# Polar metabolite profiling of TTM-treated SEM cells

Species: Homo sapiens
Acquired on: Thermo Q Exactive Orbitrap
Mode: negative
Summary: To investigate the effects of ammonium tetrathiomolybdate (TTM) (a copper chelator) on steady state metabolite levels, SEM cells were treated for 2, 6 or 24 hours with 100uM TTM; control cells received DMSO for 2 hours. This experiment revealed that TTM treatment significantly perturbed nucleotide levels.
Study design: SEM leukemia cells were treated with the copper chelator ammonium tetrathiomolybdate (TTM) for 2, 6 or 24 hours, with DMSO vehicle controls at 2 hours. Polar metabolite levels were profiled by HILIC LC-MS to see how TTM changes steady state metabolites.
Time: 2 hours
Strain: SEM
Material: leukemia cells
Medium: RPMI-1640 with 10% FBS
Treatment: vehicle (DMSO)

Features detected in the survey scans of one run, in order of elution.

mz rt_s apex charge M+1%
338.072 710 2.4e5 - -
78.959 710 2.2e5 - -
504.944 710 2.2e5 - -
419.082 710 2.1e5 - -
276.036 711 3.8e6 - -
138.970 711 1.5e6 - -
278.051 711 1.1e6 - -
425.093 711 6.9e5 - -
392.083 711 3.3e5 - -
170.993 711 3.2e5 - -
447.077 711 3.2e5 - -
191.010 711 2.9e5 - -
393.981 711 2.0e5 - -
200.965 712 1.2e6 - -
442.017 712 6.1e5 - -
235.009 712 3.6e5 - -
277.039 715 3.8e5 - -
134.047 715 3.8e5 - -
243.050 715 3.7e5 - -
261.061 715 2.7e5 - -
142.014 715 2.2e5 - -
322.078 716 2.5e5 - -
96.960 717 2.3e6 - -
380.083 717 1.5e6 1 17
214.035 717 9.3e5 - -
274.056 717 4.6e5 - -
264.035 717 3.5e5 - -
216.909 717 3.3e5 - -
153.030 717 2.9e5 - -
281.996 717 2.6e5 - -
269.041 717 2.5e5 - -
100.040 717 2.1e5 - -
207.051 717 2.0e5 - -
118.942 718 3.5e5 - -
208.937 718 3.1e5 - -
246.061 718 2.8e5 - -
328.979 718 2.1e5 - -
282.993 719 8.1e5 - -
186.004 719 4.5e5 - -
336.093 719 4.1e5 - -
287.004 719 3.9e5 - -
319.067 719 3.9e5 - -
370.078 719 2.5e5 - -
271.009 721 3.2e6 1 12
272.041 721 3.1e6 1 14
318.046 721 1.4e6 1 16
311.004 721 9.6e5 - -
174.040 721 8.9e5 - -
312.007 721 7.9e5 - -
234.025 721 7.4e5 - -
270.938 721 5.9e5 - -
289.948 721 3.3e5 - -
227.201 721 2.8e5 - -
481.977 722 3.7e6 1 10
189.040 722 4.5e5 - -
130.051 722 2.3e5 - -
327.056 722 2.3e5 - -
402.011 722 2.2e5 - -
259.008 722 2.2e5 - -
288.949 723 2.3e6 - -
198.004 723 1.3e6 - -
85.029 723 5.1e5 - -
160.061 723 3.9e5 - -
109.029 723 2.6e5 - -
251.469 723 2.6e5 - -
246.025 723 2.5e5 - -
411.078 723 2.1e5 - -
173.009 724 2.4e6 1 7
131.035 724 1.5e6 - -
287.953 724 5.9e5 - -
366.927 724 4.7e5 - -
204.023 724 3.3e5 - -
142.051 724 2.7e5 - -
312.942 724 2.4e5 - -
335.006 725 1.4e6 - -
337.022 725 1.1e6 - -
353.053 725 1.1e6 - -
351.037 725 1.1e6 - -
232.014 725 9.6e5 - -
247.045 725 7.3e5 - -
293.032 725 5.8e5 - -
396.970 725 3.5e5 - -
275.023 725 2.6e5 - -
316.067 725 2.1e5 - -
365.993 725 2.0e5 - -
221.019 725 2.0e5 - -
263.021 726 3.7e6 - -
246.990 726 2.8e6 - -
329.062 726 2.6e5 - -
366.067 728 8.1e5 - -
226.035 728 3.9e5 - -
265.056 728 2.6e5 - -
244.046 729 3.3e6 1 10
111.008 729 2.2e6 1 8
338.988 729 1.1e6 - -
110.024 729 5.9e5 - -
210.004 729 2.5e5 - -
183.012 729 2.2e5 - -
419.063 729 2.0e5 - -
157.087 730 2.5e5 - -
334.041 730 2.4e5 - -
256.046 730 2.1e5 - -
235.045 731 2.6e6 1 9
259.045 731 6.7e5 - -
604.069 731 2.4e5 - -
205.035 732 3.6e6 1 9
507.079 732 5.6e5 - -
310.988 732 5.4e5 - -
332.062 732 2.4e5 - -
263.040 734 1.2e6 - -
184.025 734 8.5e5 - -
191.010 734 3.3e5 - -
191.012 734 3.0e5 - -
277.056 734 2.9e5 - -
477.088 734 2.6e5 - -
143.071 734 2.3e5 - -
175.024 735 3.7e6 1 7
197.009 735 2.1e6 1 11
453.088 735 1.0e6 1 19
296.025 735 5.2e5 - -
294.993 735 5.2e5 - -
360.970 735 3.5e5 - -
278.015 736 1.7e6 1 10
157.014 736 9.8e5 - -
357.046 736 6.7e5 - -
389.072 736 2.7e5 - -
388.965 736 2.4e5 - -
375.057 737 1.2e6 1 14
390.981 737 9.2e5 1 16
289.056 737 4.9e5 - -
197.977 737 3.4e5 - -
420.078 737 3.0e5 - -
493.082 737 2.1e5 - -
157.050 737 2.1e5 - -
154.014 738 1.7e6 - -
353.072 738 1.4e6 - -
302.051 738 8.8e5 - -
155.035 738 5.3e5 - -
246.033 738 3.3e5 - -
465.088 738 3.0e5 - -
372.970 738 2.6e5 - -
268.046 738 2.3e5 - -
206.030 741 5.0e5 - -
146.025 741 2.1e5 - -
245.030 742 3.0e6 - -
246.990 742 2.6e6 - -
215.019 742 1.6e6 1 10
335.006 742 1.1e6 - -
337.022 742 5.9e5 - -
304.995 742 4.5e5 - -
286.056 742 2.5e5 - -
410.094 743 8.8e5 - -
378.067 743 2.9e5 - -
200.986 743 2.6e5 - -
389.985 743 2.5e5 - -
264.036 743 2.4e5 - -
238.028 743 2.0e5 - -
233.011 744 3.6e6 - -
279.052 744 2.6e6 - -
262.025 744 1.4e6 - -
351.037 744 1.3e6 - -
257.981 744 8.8e5 - -
353.053 744 8.1e5 - -
152.989 744 6.9e5 - -
323.042 744 6.8e5 - -
245.993 744 6.5e5 - -
293.032 744 6.2e5 - -
309.063 744 6.1e5 - -
307.047 744 4.7e5 - -
197.994 744 2.8e5 - -
394.991 744 2.5e5 - -
151.040 744 2.0e5 - -
119.035 744 2.0e5 - -
197.996 745 4.4e5 - -
230.030 745 3.0e5 - -
198.986 745 2.9e5 - -
314.051 745 2.8e5 - -
344.062 745 2.6e5 - -
154.003 745 2.4e5 - -
326.051 745 2.3e5 - -
139.993 745 2.2e5 - -
237.025 747 2.3e6 - -
204.015 747 3.9e5 - -
168.984 747 3.8e5 - -
386.073 747 2.7e5 - -
231.051 747 2.3e5 - -
135.986 747 2.1e5 - -
330.046 748 2.1e6 1 13
177.004 748 1.2e6 - -
421.062 748 1.0e6 - -
229.035 748 9.9e5 - -
125.006 748 2.9e5 - -
253.035 748 2.2e5 - -
154.996 748 2.2e5 - -
313.004 749 2.2e6 1 7
458.902 749 1.9e6 1 19
286.919 749 9.1e5 - -
405.067 749 6.1e5 - -
136.994 749 5.6e5 - -
182.993 749 5.5e5 - -
297.025 749 5.0e5 - -
108.004 749 4.9e5 - -
288.917 749 4.2e5 - -
417.067 749 3.7e5 - -
211.024 749 3.4e5 - -
185.045 749 3.1e5 - -
371.062 749 3.1e5 - -
183.029 749 3.0e5 - -
439.072 749 2.7e5 - -
461.057 749 2.6e5 - -
151.994 749 2.6e5 - -
164.028 749 2.4e5 - -
390.067 749 2.4e5 - -
85.999 749 2.4e5 - -
161.045 749 2.0e5 - -
352.052 750 1.2e6 - -
271.045 751 3.6e5 - -
110.991 751 3.1e5 - -
143.035 751 2.8e5 - -
316.039 751 2.4e5 - -
167.035 751 2.4e5 - -
219.968 751 2.3e5 - -
274.028 751 2.2e5 - -
164.983 752 3.7e5 - -
127.003 754 1.5e6 - -
378.048 754 7.6e5 - -
139.003 754 3.9e5 - -
251.015 754 2.3e5 - -
442.062 754 2.1e5 - -
301.020 755 2.7e6 1 13
372.057 755 1.4e6 1 16
257.030 755 1.1e6 1 15
273.061 755 5.3e5 - -
193.035 755 4.8e5 - -
387.057 755 4.5e5 - -
267.014 755 3.3e5 - -
73.029 755 2.5e5 - -
383.083 755 2.5e5 - -
414.067 755 2.5e5 - -
201.004 756 3.7e6 1 7
275.040 756 2.9e6 1 12
161.009 756 2.4e6 - -
217.035 756 1.0e6 - -
300.036 756 9.2e5 - -
198.040 756 5.2e5 - -
369.067 756 4.4e5 - -
229.958 756 3.3e5 - -
384.057 756 2.7e5 - -
198.999 756 2.6e5 - -
304.031 757 1.2e6 - -
246.990 757 1.0e6 - -
260.041 757 5.4e5 - -
256.046 757 2.0e5 - -
521.982 760 2.9e6 1 13
263.021 760 2.4e6 - -
233.011 760 1.6e6 - -
351.037 760 8.6e5 - -
331.066 760 3.7e5 - -
139.040 760 3.5e5 - -
130.022 760 3.2e5 - -
283.045 760 3.1e5 - -
432.078 760 2.6e5 - -
166.998 760 2.1e5 - -
269.013 760 2.0e5 - -
317.051 761 3.5e6 1 12
219.014 761 3.3e6 1 7
321.046 761 1.7e6 - -
171.030 761 5.9e5 - -
394.062 761 2.0e5 - -
240.015 762 2.1e6 1 12
233.030 762 1.3e6 - -
142.998 762 3.5e5 - -
152.035 762 3.4e5 - -
354.047 762 2.6e5 - -
356.062 762 2.2e5 - -
185.009 763 3.6e5 - -
126.019 763 3.1e5 - -
442.017 763 2.1e5 - -
268.009 764 8.9e5 - -
309.046 765 3.6e6 1 13
252.998 765 5.1e5 - -
228.999 765 4.3e5 - -
543.949 765 3.7e5 - -
341.051 765 3.7e5 - -
416.083 765 3.5e5 - -
285.061 765 2.1e5 - -
196.025 767 3.2e5 - -
246.990 768 3.7e6 - -
353.053 768 3.5e6 - -
307.047 768 3.1e6 - -
293.032 768 3.0e6 - -
323.042 768 2.7e6 - -
350.044 768 2.4e6 1 13
219.031 768 1.8e6 - -
307.011 768 1.6e6 - -
259.984 768 1.5e6 - -
276.987 768 8.1e5 - -
322.048 768 6.6e5 - -
394.991 768 6.5e5 - -
292.037 768 6.2e5 - -
394.986 768 5.9e5 - -
295.885 768 5.6e5 - -
260.992 768 5.5e5 - -
394.938 768 5.0e5 - -
380.053 768 4.1e5 - -
297.882 768 3.8e5 - -
118.004 768 2.9e5 - -
377.052 768 2.7e5 - -
174.040 768 2.0e5 - -
265.019 769 1.0e6 - -
145.014 770 3.6e6 - -
87.009 770 1.9e6 - -
112.988 770 1.6e6 - -
276.072 770 1.4e6 - -
320.062 770 1.2e6 1 13
170.993 770 9.9e5 - -
339.057 770 5.4e5 - -
130.998 770 2.6e5 - -
371.025 771 1.2e6 1 17
381.031 771 2.1e5 - -
579.027 773 2.7e5 - -
188.995 773 2.3e5 - -
295.030 774 7.1e5 - -
340.031 774 5.0e5 - -
409.062 774 4.2e5 - -
228.015 774 4.1e5 - -
353.036 775 1.0e6 - -
507.079 775 7.9e5 1 18
506.082 775 2.2e5 - -
333.046 776 1.5e6 - -
477.068 776 3.4e5 - -
391.052 777 2.0e6 1 16
379.052 777 8.9e5 - -
254.030 777 8.1e5 - -
325.041 777 4.5e5 - -
177.040 777 3.6e5 - -
321.966 777 3.2e5 - -
402.067 777 2.1e5 - -
341.015 778 1.5e6 1 13
347.062 778 8.2e5 - -
180.030 778 5.2e5 - -
224.020 778 4.7e5 - -
136.040 778 4.0e5 - -
253.010 778 2.5e5 - -
401.072 778 2.1e5 - -
109.029 778 2.1e5 - -
235.009 784 3.0e6 1 9
306.046 784 5.6e5 - -
225.999 784 5.0e5 - -
155.035 784 3.5e5 - -
213.040 784 2.7e5 - -
261.025 786 2.8e6 - -
232.046 786 1.6e6 1 9
181.014 786 1.4e6 - -
243.014 786 1.2e6 1 12
189.040 786 5.8e5 - -
322.041 786 3.9e5 - -
451.073 786 3.3e5 - -
232.009 786 2.7e5 - -
269.030 787 3.4e5 - -
276.036 788 2.0e6 - -
369.046 791 2.9e5 - -
378.067 791 2.4e5 - -
187.966 793 1.6e6 - -
215.019 793 9.5e5 - -
143.976 793 6.6e5 - -
169.014 793 5.5e5 - -
158.993 793 3.5e5 - -
429.067 793 2.1e5 - -
218.030 794 2.1e5 - -
204.999 795 1.6e6 - -
393.067 795 1.4e6 1 14
132.030 795 5.8e5 - -
257.981 795 5.6e5 - -
204.015 795 4.9e5 - -
307.048 795 4.9e5 - -
277.036 795 3.2e5 - -
259.984 795 2.7e5 - -
137.036 795 2.4e5 - -
381.047 795 2.2e5 - -
334.050 795 2.1e5 - -
397.062 795 2.1e5 - -
164.028 795 2.0e5 - -
213.004 796 1.6e6 1 12
297.036 796 3.0e5 - -
174.040 796 2.3e5 - -
367.052 799 7.1e5 - -
270.025 800 9.2e5 - -
201.999 800 4.0e5 - -
314.999 800 3.2e5 - -
130.014 802 2.6e5 - -
315.035 803 1.7e6 1 13
370.041 803 7.8e5 - -
228.999 803 6.3e5 - -
251.015 803 4.2e5 - -
463.072 803 3.2e5 - -
312.036 803 3.2e5 - -
149.009 803 3.1e5 - -
351.037 803 2.6e5 - -
304.039 803 2.2e5 - -
